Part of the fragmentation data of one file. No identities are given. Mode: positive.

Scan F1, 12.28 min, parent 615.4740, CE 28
68.3872/5  615.4730/100

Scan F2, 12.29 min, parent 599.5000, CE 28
66.6122/5  599.5040/100

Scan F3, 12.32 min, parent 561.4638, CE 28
560.4485/8  561.4630/100

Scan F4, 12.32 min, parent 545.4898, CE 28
545.4902/100

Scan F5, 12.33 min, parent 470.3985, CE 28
165.0908/27  204.1016/9  470.3982/100

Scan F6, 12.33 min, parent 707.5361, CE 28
707.5356/100

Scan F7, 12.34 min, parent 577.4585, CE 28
577.4587/100

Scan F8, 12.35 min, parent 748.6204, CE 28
748.6204/100

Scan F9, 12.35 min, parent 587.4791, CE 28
65.2765/5  587.4789/100

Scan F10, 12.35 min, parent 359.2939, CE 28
135.1164/55  359.2933/100

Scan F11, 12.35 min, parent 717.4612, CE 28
717.4564/100

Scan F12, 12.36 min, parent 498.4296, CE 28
232.1326/27  498.4294/100
